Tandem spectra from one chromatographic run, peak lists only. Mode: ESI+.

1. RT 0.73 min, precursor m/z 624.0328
m/z (Th)    norm. int.
-----------------------
622.030     999
540.004     190
477.990     71
558.014     60
475.993     44
393.971     37
455.988     32
624.031     31

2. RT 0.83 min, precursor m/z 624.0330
m/z (Th)    norm. int.
-----------------------
622.029     999
540.006     140
558.015     56
477.990     53
455.986     34
393.971     33
624.030     33
415.972     32
413.979     32
475.991     30

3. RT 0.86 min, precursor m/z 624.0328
m/z (Th)    norm. int.
-----------------------
622.030     999
540.007     120
477.989     71
558.019     63
475.994     46
455.991     39
415.972     37
624.036     36

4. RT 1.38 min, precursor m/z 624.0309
m/z (Th)    norm. int.
-----------------------
622.030     999
540.006     131
477.989     56
393.971     50
558.017     50
475.993     39
413.980     33

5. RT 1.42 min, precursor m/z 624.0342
m/z (Th)    norm. int.
-----------------------
622.029     999
540.005     130
477.988     61
558.016     56
624.039     40
413.977     38
415.976     36
475.994     30

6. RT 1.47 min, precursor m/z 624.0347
m/z (Th)    norm. int.
-----------------------
622.030     999
540.005     163
477.990     83
393.970     60
455.988     60
558.018     57
475.991     43
624.031     35
351.966     31

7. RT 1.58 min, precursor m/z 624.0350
m/z (Th)    norm. int.
-----------------------
622.029     999
540.004     154
477.990     81
455.987     56
558.017     55
413.978     50
624.032     46
393.969     44
475.995     42
373.967     35

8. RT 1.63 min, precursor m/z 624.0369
m/z (Th)    norm. int.
-----------------------
622.029     999
540.008     181
477.990     71
558.018     54
455.989     44
475.992     42
393.971     39
415.977     34

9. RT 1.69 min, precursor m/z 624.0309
m/z (Th)    norm. int.
-----------------------
622.029     999
540.007     192
477.988     62
558.016     61
393.970     43
624.034     37
331.958     35
415.967     31

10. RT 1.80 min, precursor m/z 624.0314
m/z (Th)    norm. int.
-----------------------
622.030     999
540.005     140
477.988     67
558.017     55
393.969     50
455.987     42
351.963     41
413.974     40
475.996     40

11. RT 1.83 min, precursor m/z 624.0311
m/z (Th)    norm. int.
-----------------------
622.029     999
540.005     145
558.020     63
477.989     51
455.988     44
393.969     34
624.037     33

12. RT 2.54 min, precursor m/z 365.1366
m/z (Th)    norm. int.
-----------------------
365.136     999
105.030     167
181.024     114
336.172     112
158.987     109
213.074     105
130.999     103
362.190     103
326.226     102
137.137     99
199.141     99
159.087     96
232.027     95
157.106     93
324.184     93
250.097     92
232.006     90
231.141     89

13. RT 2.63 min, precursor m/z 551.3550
m/z (Th)    norm. int.
-----------------------
551.354     999
465.253     112
327.233     86
345.238     60
156.075     46
548.347     42
295.197     41
155.066     40
297.243     37
515.675     36
199.097     36
257.063     36
162.067     35
248.208     35
248.998     35
543.865     34
249.106     34
158.966     33

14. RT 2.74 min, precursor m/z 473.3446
m/z (Th)    norm. int.
-----------------------
473.345     999
345.921     102
100.085     93
235.010     85
363.845     84
155.996     69
148.119     66
209.123     64
194.937     63
335.218     63
173.131     60
339.193     60
234.060     59
251.208     59
455.448     59
273.042     58
116.045     57
249.161     57

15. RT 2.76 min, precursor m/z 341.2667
m/z (Th)    norm. int.
-----------------------
341.267     999
148.979     124
140.003     121
318.168     121
243.148     118
339.196     106
189.010     102
232.867     102
124.123     101
154.997     99
250.024     99
251.151     95
298.077     95
177.061     92
205.113     89
254.079     89
123.124     87
126.902     87

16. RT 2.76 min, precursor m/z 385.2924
m/z (Th)    norm. int.
-----------------------
385.294     999
327.228     231
326.368     111
93.071      107
177.159     107
129.070     103
129.989     102
316.115     102
228.895     97
269.196     97
287.230     97
260.161     96
162.012     95
239.089     95
330.214     92
339.383     92
343.198     92
169.062     90

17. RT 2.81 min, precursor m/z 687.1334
m/z (Th)    norm. int.
-----------------------
687.137     999
380.246     203
563.374     163
525.350     159
438.289     148
117.089     142
621.422     141
186.126     139
410.770     133
467.304     128
313.195     127
389.246     125
429.276     124
447.291     118
175.135     110
612.887     104
496.820     101
327.240     100

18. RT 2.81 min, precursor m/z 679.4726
m/z (Th)    norm. int.
-----------------------
409.265     999
447.293     896
380.242     831
505.330     774
438.291     741
467.308     724
117.090     629
175.134     623
389.249     496
563.376     470
496.329     438
525.357     402
409.769     389
390.253     380
438.799     370
351.227     365
496.832     340
157.101     320

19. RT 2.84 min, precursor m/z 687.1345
m/z (Th)    norm. int.
-----------------------
687.134     999
117.093     206
679.467     182
447.295     178
409.266     178
380.251     143
467.300     143
331.208     142
496.324     137
157.101     121
583.399     107
351.254     97
409.771     94
505.331     94
554.371     92
175.134     88
351.217     88
233.170     86

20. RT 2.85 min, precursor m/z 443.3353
m/z (Th)    norm. int.
-----------------------
443.336     999
375.189     135
325.127     106
147.928     101
158.009     100
156.083     95
330.232     91
91.086      89
335.270     89
168.033     88
255.137     88
293.210     87
143.980     84
121.064     83
109.101     82
172.993     82
326.997     80
149.035     79

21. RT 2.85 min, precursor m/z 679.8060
m/z (Th)    norm. int.
-----------------------
351.250     999
409.265     747
438.284     711
447.294     577
389.251     560
175.133     547
117.090     483
438.793     462
496.827     446
467.810     433
525.347     432
186.124     423
563.375     404
233.176     387
331.208     384
467.312     366
371.245     352
409.771     346

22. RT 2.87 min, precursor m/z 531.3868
m/z (Th)    norm. int.
-----------------------
531.384     999
529.380     192
327.226     145
260.899     135
385.177     131
277.209     127
487.139     127
124.083     123
225.166     121
229.057     115
491.293     115
155.106     113
341.191     113
352.197     113
196.957     111
291.164     110
361.079     110
411.991     110

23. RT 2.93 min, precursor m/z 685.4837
m/z (Th)    norm. int.
-----------------------
467.306     999
621.419     769
438.292     763
380.246     727
679.461     647
505.333     636
389.250     619
313.201     582
447.292     582
186.124     564
409.267     561
215.147     535
351.226     485
342.219     481
409.771     473
448.296     458
563.374     392
554.362     381

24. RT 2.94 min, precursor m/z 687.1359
m/z (Th)    norm. int.
-----------------------
687.137     999
438.285     79
505.332     73
409.265     72
117.091     68
467.307     65
621.422     62
447.290     59
679.463     55
175.133     53
563.380     51
233.180     51
525.357     51
380.251     49
438.787     47
467.813     45
371.241     44
496.329     44

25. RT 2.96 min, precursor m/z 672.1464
m/z (Th)    norm. int.
-----------------------
108.086     999
175.134     832
505.335     633
166.129     623
117.091     588
389.252     560
447.292     447
233.178     393
137.107     361
115.077     353
621.414     336
291.218     296
313.204     263
195.150     257
157.124     208
343.226     188
429.280     188
215.147     180

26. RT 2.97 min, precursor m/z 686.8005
m/z (Th)    norm. int.
-----------------------
686.802     999
389.251     82
496.331     70
621.419     70
505.333     60
409.270     55
380.246     55
679.460     53
447.291     52
554.376     51
563.375     49
438.287     44
438.789     42
331.214     38
448.298     34
467.311     34
496.825     34
186.127     32

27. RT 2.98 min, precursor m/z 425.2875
m/z (Th)    norm. int.
-----------------------
425.286     999
199.027     116
116.972     113
144.007     90
237.035     86
132.993     84
144.076     84
299.180     84
423.722     84
115.958     82
173.097     78
184.889     78
243.083     77
176.049     76
332.349     76
198.069     75
261.889     75
205.073     73

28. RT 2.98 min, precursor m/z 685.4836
m/z (Th)    norm. int.
-----------------------
447.293     999
621.421     802
679.456     745
563.376     735
438.285     675
497.323     658
175.132     654
467.308     645
117.091     626
409.770     607
505.340     607
390.264     574
389.250     553
554.371     553
331.212     517
380.245     496
496.840     484
525.351     450

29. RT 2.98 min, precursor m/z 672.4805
m/z (Th)    norm. int.
-----------------------
166.128     999
108.085     931
175.133     817
117.091     674
447.297     514
233.175     491
115.076     436
505.335     436
186.123     388
389.252     373
621.418     352
137.107     320
563.378     312
195.150     298
313.196     284
157.123     282
97.065      244
622.411     216

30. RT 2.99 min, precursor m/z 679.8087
m/z (Th)    norm. int.
-----------------------
447.295     999
409.267     725
505.336     654
389.252     637
380.245     609
496.332     581
467.807     563
467.309     547
175.133     511
438.287     483
409.769     467
371.241     462
233.174     438
351.222     433
438.791     410
448.295     396
525.352     396
380.748     365

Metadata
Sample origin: Homo sapiens
Acquired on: maXis
Study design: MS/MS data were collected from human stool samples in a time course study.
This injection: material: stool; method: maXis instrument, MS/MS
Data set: Human Stool Study from Human Stool
Keywords: Human, Time Course, Stool
